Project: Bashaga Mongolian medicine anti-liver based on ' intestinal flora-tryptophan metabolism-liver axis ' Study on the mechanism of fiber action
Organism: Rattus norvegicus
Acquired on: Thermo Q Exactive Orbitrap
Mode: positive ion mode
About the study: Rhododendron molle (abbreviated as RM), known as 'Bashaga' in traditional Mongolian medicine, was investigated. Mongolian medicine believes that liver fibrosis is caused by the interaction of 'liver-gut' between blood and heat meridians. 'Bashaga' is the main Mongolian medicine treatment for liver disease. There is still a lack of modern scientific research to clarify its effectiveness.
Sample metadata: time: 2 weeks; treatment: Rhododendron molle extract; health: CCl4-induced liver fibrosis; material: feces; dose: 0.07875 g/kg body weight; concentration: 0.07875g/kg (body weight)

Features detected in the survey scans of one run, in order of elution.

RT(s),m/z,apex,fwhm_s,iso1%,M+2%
9,159.9622,3.0e5,58,-,-
32,126.9722,1.1e6,54,-,-
32,140.9514,1.0e6,15,-,-
43,113.9600,1.8e5,30,-,-
47,131.9299,1.5e6,67,-,-
47,139.9880,4.6e5,32,-,-
50,111.9688,1.4e6,26,-,-
50,140.9514,1.2e6,32,-,-
50,155.9747,1.1e6,69,-,-
50,143.9969,6.0e5,39,-,-
50,100.9321,4.1e5,17,-,-
60,141.9541,3.0e5,33,-,-
65,130.0164,6.2e5,13,-,-
65,153.9486,5.8e5,28,-,-
67,112.1125,1.6e6,13,6,-
67,145.0094,7.5e5,19,-,-
67,248.9543,4.7e5,11,-,-
67,121.9936,3.0e5,6,-,-
69,221.9307,1.2e6,15,13,-
69,230.8899,1.0e6,15,-,-
69,244.9467,8.2e5,13,-,-
69,230.9276,8.0e5,13,-,-
69,204.9282,7.1e5,13,-,-
69,110.0047,7.1e5,6,-,-
69,249.9257,6.9e5,13,-,-
69,263.9331,4.7e5,8,-,-
69,120.9809,4.6e5,6,-,-
69,204.9682,4.4e5,6,-,-
69,235.0148,3.2e5,8,-,-
69,385.8751,3.2e5,8,-,-
69,242.9508,3.1e5,10,-,-
69,236.9745,2.5e5,8,-,-
69,260.9244,1.8e5,13,-,-
71,101.0256,2.4e6,13,-,-
71,190.9887,2.3e6,8,-,-
71,147.0307,2.2e6,10,-,-
71,400.9388,2.2e6,8,-,-
71,182.9623,2.1e6,11,-,-
71,169.0458,2.1e6,13,8,19
71,156.0142,2.0e6,10,-,-
71,265.0154,1.8e6,8,-,-
71,248.9005,1.8e6,15,-,-
71,268.9477,1.7e6,8,-,-
71,222.9786,1.7e6,8,-,-
71,142.0350,1.6e6,10,-,-
71,257.9771,1.6e6,8,-,-
71,239.9666,1.6e6,8,-,-
71,114.9879,1.5e6,10,-,-
71,123.0142,1.5e6,10,-,-
71,287.9591,1.5e6,8,-,-
71,402.9362,1.4e6,8,-,-
71,288.9557,1.4e6,8,-,-
71,263.0097,1.3e6,10,-,-
71,318.9083,1.3e6,10,30,24
71,401.9397,1.2e6,8,-,-
71,236.9587,1.2e6,8,-,-
71,141.0509,1.2e6,10,-,-
71,147.0251,1.0e6,10,-,-
71,261.0052,9.9e5,8,-,-
71,304.9688,9.6e5,8,-,-
71,214.9122,9.5e5,10,-,-
71,302.9357,9.0e5,8,-,-
71,240.9529,8.9e5,8,-,-
71,235.9615,8.4e5,8,-,-
71,330.9308,8.3e5,8,-,-
71,300.8974,7.5e5,15,-,-
71,269.9487,7.1e5,8,-,-
71,214.9176,7.1e5,8,-,-
71,267.0129,6.9e5,8,-,-
71,174.0248,6.9e5,10,-,-
71,120.0327,6.7e5,8,-,-
71,260.0100,6.5e5,8,-,-
71,192.9864,6.5e5,10,-,-
71,270.9451,6.5e5,8,-,-
71,284.9252,6.4e5,8,-,-
71,119.0359,6.3e5,8,-,-
71,258.9634,6.3e5,8,-,-
71,281.9439,6.0e5,8,-,-
71,191.9895,5.7e5,8,-,-
71,272.9028,5.6e5,17,-,-
71,266.0165,5.6e5,8,-,-
71,162.9937,5.5e5,8,-,-
71,245.9947,5.4e5,10,-,-
71,208.9550,4.9e5,11,-,-
71,167.0128,4.8e5,13,-,-
71,251.9513,4.6e5,10,-,-
71,398.9056,4.6e5,8,-,-
71,258.9279,4.5e5,8,-,-
71,348.9413,4.5e5,8,-,-
71,214.0047,4.5e5,10,-,-
71,240.9172,4.4e5,8,-,-
71,305.9698,4.4e5,6,-,-
71,227.9444,4.3e5,13,-,-
71,290.9133,4.2e5,8,-,-
71,386.8827,4.1e5,10,-,-
71,222.9385,3.8e5,10,-,-
71,246.9785,3.8e5,8,-,-
71,133.0167,3.7e5,10,-,-
71,306.9666,3.6e5,8,-,-
71,265.0076,2.7e5,8,-,-
71,242.9142,2.5e5,11,-,-
71,162.0075,1.9e5,10,-,-
73,106.0045,2.2e6,10,-,-
73,128.0141,1.4e6,10,-,-
73,151.0089,1.2e6,10,-,-
73,149.0296,1.2e6,13,-,-
73,192.9775,1.1e6,15,-,-
73,215.9935,8.3e5,13,-,-
73,147.1686,7.9e5,15,-,-
73,317.9004,4.2e5,15,-,-
73,146.9965,3.9e5,19,-,-
73,160.0456,3.4e5,6,-,-
73,253.9434,3.2e5,10,-,-
73,271.9164,3.2e5,11,-,-
73,108.9613,3.1e5,15,-,-
73,124.0246,2.9e5,8,-,-
73,144.0326,2.8e5,8,-,-
73,266.9110,2.7e5,13,-,-
73,228.6138,2.7e5,11,-,-
73,158.0119,2.4e5,8,-,-
73,165.0511,2.3e5,8,-,-
75,116.0710,2.2e6,13,-,-
75,129.1388,2.0e6,19,11,-
75,129.1024,1.1e6,9,-,-
75,115.0870,7.5e5,6,-,-
75,161.1286,6.1e5,11,-,-
75,215.1504,5.6e5,6,-,-
75,362.8811,3.1e5,11,-,-
75,271.9540,2.5e5,13,-,-
75,133.1337,1.8e5,9,-,-
75,334.8859,1.8e5,13,-,-
77,215.0879,1.5e6,9,-,-
77,301.0732,6.2e5,9,-,-
77,317.1151,6.1e5,9,-,-
77,169.0949,5.3e5,6,-,-
77,333.0230,2.7e5,9,-,-
77,158.1654,2.6e5,9,-,-
80,239.1503,1.7e6,9,-,-
80,171.1494,1.4e6,13,-,-
80,198.0875,8.8e5,13,-,-
80,241.1660,8.3e5,9,-,-
80,156.0770,7.4e5,17,-,-
80,227.1157,6.3e5,7,-,-
80,290.2075,4.8e5,9,-,-
80,175.1443,4.8e5,13,-,-
80,284.9933,4.6e5,13,-,-
80,167.1181,2.7e5,9,-,-
80,170.0927,2.1e5,9,-,-
82,182.0927,1.7e6,11,-,-
82,175.1192,1.4e6,13,-,-
82,309.1657,1.2e6,15,-,-
82,288.1191,3.6e5,13,-,-
82,203.1393,2.2e5,9,-,-
82,293.1708,1.8e5,11,-,-
84,187.1443,1.4e6,13,-,-
84,106.0504,8.1e5,9,-,-
84,392.1664,8.1e5,13,-,-
84,162.0762,3.9e5,32,-,-
84,280.1294,2.7e5,11,-,-
84,272.1969,2.4e5,13,-,-
84,106.0868,2.2e5,9,-,-
86,273.1445,2.1e6,13,13,-
86,262.0493,1.4e6,11,-,-
86,291.1551,1.3e6,13,15,-
86,205.1548,7.0e5,11,-,-
86,134.0450,6.1e5,9,-,-
86,124.0430,5.5e5,6,-,-
86,189.9799,5.1e5,6,-,-
86,136.0970,4.9e5,13,-,-
86,174.9852,4.5e5,11,-,-
86,166.1075,3.4e5,13,-,-
86,219.1341,2.8e5,26,-,-
86,176.9722,2.6e5,32,-,-
86,323.1020,2.3e5,9,-,-
86,342.1401,2.0e5,11,-,-
86,276.1556,1.8e5,11,-,-
86,156.9749,1.8e5,78,-,-
88,319.1612,2.1e6,13,14,-
88,134.0602,1.5e6,11,-,-
88,133.9270,1.5e6,13,-,-
88,172.9566,1.3e6,11,-,-
88,134.1178,1.2e6,13,-,-
88,237.9565,1.0e6,8,-,-
88,151.9376,1.0e6,13,-,-
88,189.1348,9.6e5,11,-,-
88,167.0738,9.6e5,11,-,-
88,219.0267,8.6e5,9,-,-
88,147.0766,8.2e5,13,-,-
88,219.1703,7.8e5,8,-,-
88,193.1186,7.8e5,9,-,-
88,249.0456,7.0e5,13,-,-
88,180.0868,6.9e5,15,-,-
88,303.1551,5.8e5,13,-,-
88,305.1245,5.8e5,15,-,-
88,224.1129,5.6e5,11,-,-
88,151.0868,5.3e5,11,-,-
88,204.0980,5.0e5,15,-,-
88,302.1348,5.0e5,17,-,-
88,210.0431,4.3e5,9,-,-
88,247.1653,4.3e5,11,-,-
